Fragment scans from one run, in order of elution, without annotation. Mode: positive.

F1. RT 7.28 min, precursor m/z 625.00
• 84.960 11
• 149.024 19
• 201.047 12
• 207.066 22
• 228.270 12
• 236.144 10
• 242.285 14
• 265.108 18
• 266.191 9
• 279.095 14
• 286.253 20
• 298.253 15
• 394.199 14
• 438.226 100
• 439.229 26
• 505.335 33
• 511.158 40
• 512.162 9
• 519.184 12
• 519.312 11
• 569.201 28
• 569.257 19
• 570.203 8
• 573.288 13
• 598.323 16
• 598.826 9
• 609.160 11
• 617.315 12

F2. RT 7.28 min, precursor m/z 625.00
• 84.960 19
• 149.024 33
• 201.047 19
• 207.066 37
• 219.187 18
• 236.143 13
• 265.107 29
• 266.192 16
• 279.093 20
• 286.253 34
• 298.253 26
• 394.198 14
• 438.225 100
• 439.229 27
• 495.127 30
• 505.334 64
• 506.338 16
• 511.158 80
• 512.162 19
• 519.183 15
• 519.313 18
• 569.200 41
• 569.258 26
• 573.287 18
• 598.324 54
• 598.825 29
• 609.158 17
• 617.314 32

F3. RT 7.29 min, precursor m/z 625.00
• 84.960 25
• 149.024 41
• 201.048 22
• 207.066 48
• 219.188 28
• 265.108 32
• 266.191 20
• 279.094 23
• 286.253 48
• 298.253 34
• 431.261 19
• 438.225 56
• 495.126 89
• 496.130 21
• 505.335 99
• 506.338 24
• 511.158 100
• 512.161 24
• 519.313 24
• 569.201 45
• 569.259 18
• 573.288 17
• 598.325 83
• 598.826 49
• 599.327 19
• 609.159 18
• 617.315 50
• 618.320 16

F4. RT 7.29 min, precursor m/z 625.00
• 84.960 16
• 149.024 29
• 180.139 12
• 201.047 17
• 207.066 33
• 219.188 14
• 265.108 26
• 266.191 15
• 268.207 11
• 279.094 18
• 280.206 11
• 286.254 33
• 298.253 24
• 425.158 13
• 431.261 14
• 438.225 16
• 495.126 100
• 496.130 22
• 505.335 94
• 506.338 24
• 511.158 67
• 512.162 16
• 519.312 15
• 569.199 35
• 598.323 50
• 598.826 28
• 599.328 11
• 617.315 31

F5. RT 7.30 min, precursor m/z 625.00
• 84.960 13
• 149.024 22
• 180.138 9
• 201.047 13
• 207.066 23
• 265.107 18
• 266.190 8
• 268.206 7
• 279.093 14
• 280.207 7
• 284.238 7
• 286.253 26
• 298.253 22
• 351.157 9
• 425.158 12
• 431.259 14
• 495.126 91
• 496.129 20
• 505.334 100
• 506.338 25
• 511.157 45
• 512.161 12
• 519.313 11
• 569.199 32
• 570.203 8
• 598.324 21
• 598.825 12
• 617.315 14

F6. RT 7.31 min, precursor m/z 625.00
• 84.960 9
• 149.024 16
• 180.138 6
• 201.047 10
• 207.066 18
• 265.108 14
• 279.094 10
• 280.206 6
• 282.223 5
• 284.237 5
• 286.254 21
• 298.254 15
• 351.158 10
• 425.157 9
• 431.261 11
• 465.310 9
• 495.126 59
• 496.130 14
• 505.335 100
• 506.338 25
• 511.158 28
• 512.161 7
• 519.312 8
• 569.199 30
• 570.203 8
• 598.323 8
• 609.162 6
• 617.313 6

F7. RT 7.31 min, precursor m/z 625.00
• 84.960 7
• 149.024 11
• 201.047 7
• 207.066 14
• 265.108 12
• 266.191 4
• 268.207 4
• 279.094 7
• 280.207 4
• 282.222 4
• 284.239 4
• 286.253 14
• 298.254 11
• 351.157 9
• 425.158 6
• 431.262 10
• 465.310 9
• 495.127 29
• 496.131 7
• 505.335 100
• 506.339 24
• 507.340 5
• 511.158 16
• 512.161 4
• 519.314 5
• 569.200 29
• 570.204 8
• 617.316 5

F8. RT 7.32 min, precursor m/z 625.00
• 84.960 6
• 91.055 3
• 149.024 8
• 201.047 7
• 207.066 11
• 262.177 3
• 265.107 11
• 279.094 7
• 280.206 4
• 286.253 13
• 298.253 9
• 333.203 3
• 351.157 8
• 357.169 4
• 431.260 9
• 465.310 6
• 495.126 11
• 505.334 100
• 506.338 25
• 507.340 4
• 511.157 10
• 519.312 4
• 521.307 3
• 569.199 26
• 570.204 7
• 617.316 7
• 620.336 5
• 620.838 3

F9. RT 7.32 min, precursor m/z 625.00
• 84.960 5
• 149.024 7
• 201.047 6
• 207.066 9
• 262.178 4
• 265.107 9
• 279.094 6
• 280.205 3
• 286.253 10
• 298.253 8
• 299.200 3
• 351.158 6
• 357.167 4
• 431.261 8
• 437.156 3
• 465.309 4
• 495.127 4
• 505.334 100
• 506.338 26
• 507.341 4
• 511.157 7
• 560.248 5
• 561.262 4
• 569.200 25
• 570.202 7
• 617.315 9
• 620.336 9
• 620.838 6

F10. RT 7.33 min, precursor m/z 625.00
• 84.960 4
• 149.024 6
• 201.047 5
• 207.066 8
• 262.177 3
• 265.108 8
• 272.259 3
• 279.094 5
• 281.192 3
• 286.253 8
• 298.253 6
• 299.201 5
• 357.171 3
• 431.261 7
• 437.158 3
• 505.335 100
• 506.339 26
• 507.341 4
• 511.158 6
• 560.247 6
• 561.261 4
• 569.200 25
• 570.202 7
• 617.315 10
• 618.321 3
• 620.337 11
• 620.840 6
• 621.342 3

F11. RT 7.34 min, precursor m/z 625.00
• 84.960 4
• 117.091 2
• 149.024 6
• 201.047 4
• 207.066 8
• 262.178 3
• 265.108 8
• 272.257 3
• 279.094 4
• 281.191 4
• 286.253 6
• 298.253 6
• 299.201 6
• 300.268 3
• 431.261 5
• 437.157 3
• 505.335 100
• 505.562 3
• 506.339 24
• 507.340 4
• 511.157 6
• 560.247 7
• 561.257 3
• 569.200 28
• 570.203 8
• 617.315 8
• 620.336 8
• 620.838 5

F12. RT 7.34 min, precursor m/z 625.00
• 84.960 3
• 117.091 2
• 149.023 6
• 201.047 3
• 207.066 8
• 265.107 8
• 272.257 3
• 279.094 4
• 281.191 3
• 286.253 6
• 298.254 5
• 299.200 5
• 300.268 3
• 337.142 3
• 431.261 4
• 436.209 7
• 437.158 3
• 505.334 100
• 505.562 3
• 506.338 25
• 507.340 4
• 511.158 8
• 560.247 7
• 561.254 3
• 569.199 31
• 570.203 9
• 617.315 5
• 620.336 4

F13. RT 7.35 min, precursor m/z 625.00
• 84.960 2
• 117.091 2
• 149.024 6
• 201.047 3
• 207.065 8
• 265.107 8
• 279.094 3
• 286.253 4
• 298.253 4
• 299.201 3
• 300.269 3
• 337.142 3
• 431.261 3
• 436.209 29
• 437.156 2
• 437.213 8
• 438.220 2
• 505.334 100
• 505.562 3
• 506.338 24
• 507.340 4
• 511.157 15
• 512.161 4
• 560.246 6
• 561.255 2
• 569.199 28
• 570.202 8
• 617.313 3

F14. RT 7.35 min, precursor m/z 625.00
• 105.070 2
• 149.023 7
• 189.055 4
• 201.047 2
• 207.066 10
• 265.108 11
• 279.093 3
• 282.186 5
• 286.253 4
• 297.039 3
• 298.253 4
• 324.196 3
• 355.081 4
• 431.262 2
• 436.209 72
• 437.213 19
• 438.218 4
• 471.165 4
• 505.335 100
• 505.562 3
• 506.338 24
• 507.341 4
• 511.157 45
• 512.161 12
• 560.247 6
• 569.199 24
• 570.203 7
• 617.315 3

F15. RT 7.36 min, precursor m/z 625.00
• 105.070 3
• 149.024 11
• 189.055 8
• 207.066 14
• 265.108 16
• 282.186 8
• 286.253 3
• 297.040 7
• 298.253 3
• 324.196 5
• 355.082 10
• 413.124 5
• 436.210 100
• 436.421 4
• 437.213 26
• 438.218 4
• 471.166 8
• 505.335 91
• 505.562 3
• 506.338 21
• 507.341 4
• 511.158 92
• 511.386 3
• 512.161 26
• 513.164 5
• 560.248 4
• 569.199 18
• 570.202 5

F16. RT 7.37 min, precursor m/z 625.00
• 149.024 16
• 189.055 13
• 207.065 19
• 247.097 4
• 265.108 23
• 266.111 3
• 282.186 9
• 286.253 3
• 297.039 11
• 324.195 6
• 355.081 16
• 413.123 7
• 414.228 3
• 436.210 98
• 436.421 4
• 437.213 26
• 438.216 4
• 471.165 15
• 472.169 4
• 505.334 83
• 506.338 20
• 507.341 4
• 511.157 100
• 512.161 24
• 513.160 4
• 560.247 4
• 569.199 14
• 570.203 4

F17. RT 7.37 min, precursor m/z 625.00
• 149.024 12
• 189.055 10
• 207.065 14
• 247.096 3
• 265.107 17
• 266.111 2
• 282.186 5
• 286.254 2
• 297.039 9
• 324.196 3
• 355.081 13
• 356.085 3
• 413.123 6
• 436.209 54
• 436.421 2
• 437.213 14
• 438.218 2
• 471.165 12
• 472.169 3
• 505.335 52
• 506.338 13
• 507.340 2
• 511.157 100
• 512.160 26
• 513.161 3
• 560.246 2
• 569.199 8
• 570.203 2

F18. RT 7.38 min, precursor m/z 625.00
• 149.024 9
• 189.055 7
• 207.066 11
• 247.097 2
• 265.107 13
• 282.187 3
• 297.040 7
• 355.082 10
• 413.124 4
• 436.210 29
• 437.214 7
• 471.166 9
• 472.170 2
• 505.335 41
• 506.339 10
• 511.158 100
• 512.161 22
• 513.163 3
• 569.200 5

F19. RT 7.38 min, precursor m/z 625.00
• 149.024 7
• 189.055 6
• 207.066 9
• 265.107 11
• 297.040 5
• 355.081 8
• 413.124 4
• 436.210 19
• 437.214 5
• 471.165 7
• 505.335 45
• 506.339 11
• 511.157 100
• 512.161 24
• 513.164 4
• 569.200 5

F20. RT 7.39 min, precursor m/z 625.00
• 149.024 12
• 189.055 7
• 201.047 3
• 207.066 14
• 265.108 16
• 266.112 3
• 279.095 3
• 286.254 4
• 297.040 6
• 298.254 3
• 355.082 10
• 413.124 5
• 436.210 21
• 437.213 5
• 471.166 9
• 472.169 2
• 505.335 97
• 505.563 3
• 506.338 24
• 507.341 4
• 511.158 100
• 511.387 3
• 512.161 26
• 513.164 5
• 549.361 5
• 560.247 4
• 569.200 11
• 570.203 3

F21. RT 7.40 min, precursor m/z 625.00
• 84.960 3
• 149.024 10
• 189.055 6
• 201.047 3
• 207.066 12
• 265.108 13
• 279.094 3
• 286.253 4
• 297.040 5
• 298.254 4
• 300.269 2
• 355.081 7
• 413.124 4
• 436.210 9
• 437.214 3
• 471.166 6
• 505.335 100
• 505.563 3
• 506.339 24
• 507.340 4
• 511.158 77
• 512.161 20
• 513.164 3
• 549.361 6
• 551.117 2
• 560.247 4
• 569.200 13
• 570.203 4

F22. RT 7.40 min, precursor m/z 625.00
• 84.960 3
• 149.024 13
• 189.056 8
• 201.047 3
• 207.066 15
• 247.098 3
• 265.108 16
• 279.095 3
• 286.253 4
• 297.041 7
• 298.253 4
• 355.082 9
• 413.124 6
• 436.211 3
• 453.116 5
• 471.165 8
• 505.336 100
• 505.563 3
• 506.339 24
• 507.341 4
• 511.158 99
• 511.387 3
• 512.162 25
• 513.164 4
• 549.361 7
• 560.247 4
• 569.200 14
• 570.203 4

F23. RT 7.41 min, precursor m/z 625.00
• 149.024 13
• 189.055 9
• 201.047 2
• 207.066 15
• 247.097 3
• 265.107 16
• 266.111 2
• 279.094 2
• 286.254 3
• 297.040 8
• 298.253 2
• 355.081 12
• 356.085 2
• 413.124 6
• 453.115 6
• 471.166 10
• 472.169 3
• 505.335 57
• 506.338 14
• 507.341 3
• 511.158 100
• 511.386 4
• 512.161 28
• 513.164 5
• 549.361 5
• 560.247 2
• 569.200 10
• 570.202 2

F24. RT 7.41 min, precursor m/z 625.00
• 149.023 16
• 189.055 11
• 207.066 17
• 247.096 4
• 265.107 19
• 266.111 3
• 286.253 3
• 297.040 11
• 298.253 2
• 355.081 17
• 356.085 3
• 413.123 8
• 453.115 8
• 471.165 13
• 472.168 3
• 505.335 41
• 506.338 10
• 511.157 100
• 512.161 23
• 513.161 4
• 549.361 5
• 569.199 7

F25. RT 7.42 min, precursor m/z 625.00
• 149.024 12
• 189.055 9
• 207.065 13
• 247.096 3
• 265.107 14
• 266.111 2
• 297.040 9
• 355.081 13
• 356.085 2
• 413.124 7
• 453.115 6
• 471.165 10
• 472.169 3
• 505.335 21
• 506.338 5
• 511.158 100
• 512.161 23
• 513.166 3
• 549.361 4
• 569.200 4

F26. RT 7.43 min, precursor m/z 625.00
• 149.024 11
• 189.055 8
• 207.065 12
• 247.096 3
• 265.107 13
• 297.040 8
• 355.081 12
• 356.085 2
• 413.123 6
• 453.115 5
• 471.165 9
• 472.169 2
• 505.334 15
• 506.338 4
• 511.158 100
• 512.160 25
• 513.162 4
• 549.361 4
• 569.199 3

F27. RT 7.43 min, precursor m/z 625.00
• 149.024 10
• 189.055 7
• 207.066 11
• 247.096 2
• 265.107 12
• 297.039 7
• 355.081 10
• 413.123 5
• 453.115 5
• 471.165 8
• 472.169 2
• 505.335 13
• 506.338 3
• 511.158 100
• 512.161 26
• 513.163 5
• 549.360 4
• 569.199 3

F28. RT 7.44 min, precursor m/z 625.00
• 149.024 12
• 189.055 8
• 207.066 14
• 229.048 3
• 247.097 3
• 265.108 14
• 266.112 2
• 279.094 2
• 286.253 3
• 297.040 8
• 298.254 3
• 355.081 11
• 413.123 6
• 429.189 3
• 453.115 5
• 456.236 2
• 471.165 9
• 472.168 2
• 505.335 15
• 506.338 4
• 511.158 100
• 511.386 4
• 512.161 28
• 513.163 5
• 549.361 8
• 550.364 2
• 569.200 3
• 617.185 2

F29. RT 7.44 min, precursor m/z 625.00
• 84.960 3
• 149.024 12
• 189.055 6
• 201.047 3
• 207.066 16
• 229.047 5
• 265.107 14
• 279.094 4
• 286.253 4
• 297.039 5
• 298.253 3
• 355.081 9
• 413.124 6
• 429.189 5
• 453.115 5
• 456.235 4
• 471.166 7
• 505.335 15
• 506.338 4
• 511.157 100
• 511.386 3
• 512.161 26
• 513.163 4
• 549.361 11
• 550.365 3
• 569.200 3
• 593.387 3
• 617.185 3

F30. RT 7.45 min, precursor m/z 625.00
• 84.960 4
• 149.023 14
• 189.055 7
• 201.047 4
• 207.066 18
• 229.047 7
• 265.107 15
• 279.095 4
• 286.253 5
• 297.039 6
• 298.253 5
• 333.204 3
• 355.081 9
• 413.123 6
• 429.188 6
• 453.115 5
• 456.235 6
• 471.166 6
• 505.334 13
• 511.157 100
• 512.161 25
• 513.163 5
• 549.361 13
• 550.364 4
• 569.198 3
• 593.386 5
• 609.158 5
• 617.184 4

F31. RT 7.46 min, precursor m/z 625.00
• 84.960 4
• 149.023 14
• 189.056 7
• 201.047 4
• 207.066 17
• 229.047 6
• 265.107 15
• 279.094 4
• 286.253 5
• 297.040 6
• 298.254 5
• 300.269 3
• 355.081 10
• 413.123 6
• 429.189 5
• 453.115 6
• 456.236 5
• 471.166 6
• 475.194 4
• 505.334 9
• 511.157 100
• 512.161 26
• 513.164 5
• 549.360 13
• 550.365 4
• 593.387 5
• 609.159 5
• 617.185 4

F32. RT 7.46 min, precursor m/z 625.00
• 84.960 3
• 149.024 14
• 189.055 7
• 201.047 3
• 207.066 16
• 229.048 5
• 265.108 15
• 279.093 3
• 286.253 4
• 297.039 6
• 298.253 4
• 300.269 3
• 355.081 10
• 413.123 6
• 453.116 7
• 456.235 3
• 471.165 7
• 475.195 3
• 505.333 5
• 511.157 100
• 511.386 3
• 512.161 26
• 513.163 5
• 549.361 9
• 569.197 3
• 593.386 6
• 609.159 3
• 617.184 4

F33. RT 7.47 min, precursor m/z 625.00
• 84.960 3
• 149.024 14
• 189.056 7
• 201.048 3
• 207.066 14
• 229.048 4
• 247.097 2
• 265.108 14
• 279.094 4
• 286.254 4
• 297.040 7
• 298.253 4
• 300.269 3
• 355.082 11
• 413.123 6
• 429.132 3
• 453.116 8
• 471.166 7
• 505.334 4
• 511.158 100
• 511.387 3
• 512.161 25
• 513.164 5
• 549.361 8
• 569.200 3
• 593.387 7
• 609.159 2
• 617.184 3

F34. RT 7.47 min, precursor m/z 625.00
• 84.960 3
• 149.023 13
• 189.055 7
• 201.047 4
• 207.066 14
• 229.048 2
• 247.098 2
• 265.108 15
• 279.094 4
• 286.253 3
• 297.040 6
• 298.253 4
• 300.269 3
• 355.081 10
• 413.123 6
• 429.130 4
• 453.115 8
• 471.165 7
• 503.317 3
• 505.334 3
• 511.158 100
• 511.386 3
• 512.161 25
• 513.163 5
• 549.361 7
• 569.198 4
• 593.387 8
• 617.185 3

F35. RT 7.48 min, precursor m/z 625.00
• 84.960 4
• 149.023 13
• 189.055 7
• 201.047 5
• 207.065 14
• 265.107 16
• 277.177 3
• 279.094 5
• 286.254 5
• 297.040 6
• 298.254 5
• 300.269 5
• 355.082 10
• 413.124 6
• 429.131 5
• 453.116 8
• 471.165 8
• 503.317 5
• 505.334 5
• 511.158 100
• 511.387 3
• 512.161 24
• 513.164 5
• 549.360 7
• 569.200 4
• 593.387 12
• 594.389 3
• 617.186 4

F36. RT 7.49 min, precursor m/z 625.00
• 84.960 7
• 149.024 15
• 189.056 6
• 201.048 7
• 207.066 17
• 265.107 18
• 277.178 4
• 279.094 7
• 286.253 8
• 297.040 6
• 298.253 8
• 300.269 7
• 355.081 9
• 413.123 6
• 429.131 6
• 453.116 8
• 471.166 7
• 495.272 5
• 503.317 9
• 505.334 8
• 511.158 100
• 512.161 24
• 547.272 4
• 549.360 9
• 569.197 5
• 593.387 20
• 594.391 6
• 617.186 6

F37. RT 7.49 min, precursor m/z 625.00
• 84.960 14
• 149.024 22
• 189.055 8
• 201.048 15
• 207.066 28
• 265.107 29
• 268.207 8
• 279.094 14
• 286.253 15
• 298.253 15
• 300.269 17
• 351.157 23
• 355.082 10
• 355.164 10
• 413.124 8
• 453.116 8
• 471.168 8
• 495.271 9
• 503.317 24
• 505.333 15
• 511.158 100
• 512.161 25
• 547.274 10
• 549.360 14
• 569.199 10
• 593.387 48
• 594.391 13
• 617.184 9

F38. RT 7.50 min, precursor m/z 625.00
• 84.960 27
• 149.024 36
• 201.047 30
• 207.065 46
• 265.108 44
• 268.206 15
• 279.094 31
• 280.207 14
• 286.253 27
• 298.253 27
• 300.268 32
• 321.147 17
• 349.199 16
• 351.158 100
• 352.162 20
• 355.165 18
• 397.186 14
• 495.274 14
• 503.317 52
• 505.334 28
• 511.158 77
• 512.160 17
• 549.360 21
• 569.197 22
• 593.387 93
• 594.390 26
• 609.158 16
• 617.185 17

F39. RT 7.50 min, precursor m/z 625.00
• 84.960 17
• 91.054 10
• 149.024 20
• 189.092 10
• 201.047 17
• 207.066 27
• 265.108 27
• 265.158 9
• 268.207 12
• 279.094 18
• 283.170 10
• 286.253 18
• 298.253 17
• 300.268 18
• 321.147 13
• 335.220 9
• 349.198 12
• 351.157 100
• 352.162 20
• 353.172 12
• 503.319 37
• 505.334 17
• 511.158 18
• 549.360 10
• 569.200 21
• 593.387 58
• 594.390 16
• 609.159 10

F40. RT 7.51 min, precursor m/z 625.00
• 84.960 14
• 91.055 8
• 149.023 15
• 189.090 11
• 201.047 17
• 207.066 21
• 265.108 23
• 265.159 10
• 268.206 11
• 279.094 17
• 282.222 7
• 283.170 11
• 286.253 14
• 298.253 14
• 300.269 16
• 321.147 9
• 349.197 9
• 351.157 100
• 352.160 21
• 353.172 16
• 437.160 8
• 503.318 34
• 504.322 8
• 505.332 16
• 511.158 8
• 569.199 20
• 593.387 46
• 594.391 13

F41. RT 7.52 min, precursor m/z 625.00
• 84.960 16
• 128.063 8
• 149.023 17
• 189.091 12
• 201.047 18
• 207.066 21
• 265.107 21
• 265.159 9
• 268.206 11
• 279.094 19
• 280.206 8
• 283.169 11
• 286.253 15
• 298.254 15
• 300.268 16
• 321.148 8
• 335.218 9
• 349.197 9
• 351.157 100
• 352.160 20
• 353.172 25
• 437.157 9
• 503.318 39
• 504.321 9
• 505.334 17
• 569.199 18
• 593.387 43
• 594.390 13

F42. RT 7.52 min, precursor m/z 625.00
• 84.960 22
• 149.024 21
• 189.091 15
• 201.046 24
• 207.065 26
• 265.107 28
• 268.206 16
• 279.094 28
• 280.205 11
• 282.221 11
• 283.170 12
• 286.253 20
• 298.253 20
• 300.269 25
• 312.269 11
• 335.219 11
• 351.157 100
• 352.159 20
• 353.171 36
• 357.168 11
• 429.188 17
• 437.157 13
• 503.318 56
• 504.322 13
• 505.334 26
• 569.198 16
• 593.386 52
• 594.390 14

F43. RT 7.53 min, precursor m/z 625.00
• 84.960 43
• 91.054 20
• 149.024 36
• 189.091 19
• 201.047 42
• 207.066 46
• 265.108 41
• 268.206 28
• 279.093 44
• 280.206 21
• 282.222 20
• 286.253 34
• 298.253 37
• 300.269 55
• 312.269 19
• 333.202 20
• 335.218 19
• 351.157 97
• 352.162 19
• 353.171 52
• 357.168 27
• 429.188 50
• 437.157 26
• 503.318 100
• 504.323 25
• 505.333 44
• 593.387 87
• 594.389 26

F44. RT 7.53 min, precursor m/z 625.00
• 84.960 43
• 91.054 19
• 149.024 36
• 201.047 44
• 207.066 48
• 265.108 41
• 268.206 25
• 279.094 49
• 280.206 20
• 282.222 22
• 286.253 36
• 298.253 41
• 300.269 63
• 312.269 22
• 333.204 22
• 335.219 21
• 337.166 20
• 351.158 47
• 353.173 34
• 357.169 32
• 429.188 65
• 437.158 37
• 503.319 100
• 504.323 24
• 505.334 49
• 509.254 34
• 593.387 74
• 594.391 19

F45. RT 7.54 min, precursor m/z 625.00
• 84.960 45
• 149.024 36
• 201.047 47
• 207.066 52
• 256.206 20
• 265.108 39
• 268.207 25
• 279.094 45
• 280.205 21
• 282.222 24
• 286.253 39
• 288.267 20
• 298.254 42
• 300.269 67
• 312.269 27
• 333.204 20
• 335.219 23
• 337.166 23
• 357.168 22
• 397.183 20
• 429.189 52
• 437.157 40
• 438.225 28
• 503.319 100
• 504.321 21
• 505.333 51
• 509.250 37
• 593.386 53

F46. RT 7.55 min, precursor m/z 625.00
• 84.960 37
• 91.055 18
• 149.023 34
• 201.047 37
• 207.066 44
• 265.108 33
• 268.207 17
• 279.093 40
• 280.207 17
• 282.222 19
• 286.254 30
• 288.269 27
• 298.253 34
• 300.269 58
• 312.268 28
• 333.204 19
• 335.219 17
• 394.198 23
• 429.190 20
• 437.158 34
• 438.225 100
• 439.229 27
• 503.319 77
• 504.322 17
• 505.333 43
• 509.250 18
• 593.385 28
• 609.158 24

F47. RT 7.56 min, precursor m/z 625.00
• 84.960 17
• 91.054 7
• 149.024 16
• 201.047 17
• 207.066 19
• 229.049 8
• 265.108 14
• 279.094 18
• 280.206 8
• 282.222 8
• 286.253 11
• 288.268 15
• 298.254 15
• 300.269 27
• 312.269 13
• 333.205 9
• 335.219 7
• 394.200 20
• 413.125 8
• 437.157 16
• 438.225 100
• 439.228 26
• 503.318 31
• 505.335 18
• 569.198 7
• 591.302 10
• 593.386 10
• 609.158 16

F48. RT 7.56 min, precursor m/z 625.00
• 84.960 11
• 149.024 10
• 201.047 10
• 207.066 12
• 229.049 6
• 265.108 10
• 279.094 11
• 280.207 5
• 286.253 8
• 288.270 9
• 298.253 8
• 300.269 16
• 312.270 7
• 333.203 5
• 335.220 5
• 353.172 7
• 394.199 20
• 395.202 5
• 413.124 7
• 435.029 6
• 437.158 11
• 438.225 100
• 439.229 25
• 503.319 15
• 505.334 9
• 569.201 8
• 591.300 8
• 609.159 14

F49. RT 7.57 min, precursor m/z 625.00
• 84.960 9
• 149.024 9
• 201.047 9
• 207.066 11
• 211.112 10
• 229.048 5
• 265.108 9
• 279.094 9
• 282.223 5
• 286.254 7
• 288.270 7
• 298.253 7
• 300.269 13
• 312.269 5
• 335.220 5
• 353.173 14
• 394.200 20
• 395.202 5
• 399.201 6
• 413.124 5
• 437.157 8
• 438.226 100
• 439.229 26
• 503.319 11
• 505.333 7
• 569.200 9
• 591.301 7
• 609.158 12

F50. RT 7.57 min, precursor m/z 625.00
• 81.071 7
• 84.960 33
• 91.055 8
• 95.086 7
• 149.024 10
• 201.047 11
• 207.066 14
• 211.112 24
• 265.108 11
• 279.095 13
• 286.254 8
• 288.269 7
• 298.254 8
• 300.270 17
• 312.270 8
• 333.204 7
• 335.221 7
• 353.174 33
• 354.178 7
• 394.201 18
• 399.202 10
• 437.159 9
• 438.227 100
• 439.229 25
• 503.321 10
• 505.334 6
• 569.202 11
• 609.162 12

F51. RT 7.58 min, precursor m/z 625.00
• 84.960 17
• 149.024 15
• 201.047 18
• 207.066 20
• 211.112 54
• 236.145 11
• 265.107 17
• 279.093 17
• 286.254 12
• 298.253 14
• 300.268 29
• 306.291 10
• 312.268 12
• 335.219 12
• 349.198 13
• 353.172 72
• 354.178 15
• 394.199 20
• 399.199 18
• 413.124 9
• 437.158 13
• 438.225 100
• 439.228 26
• 485.191 13
• 503.319 13
• 545.320 10
• 569.199 18
• 609.158 22

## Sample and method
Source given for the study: cover crops
Preparation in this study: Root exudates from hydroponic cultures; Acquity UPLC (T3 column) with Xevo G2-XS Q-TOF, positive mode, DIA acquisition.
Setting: hydroponic
Method: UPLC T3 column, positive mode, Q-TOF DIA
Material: root exudate
Study: CoverCrop RootExudates LCMS/MS DIA
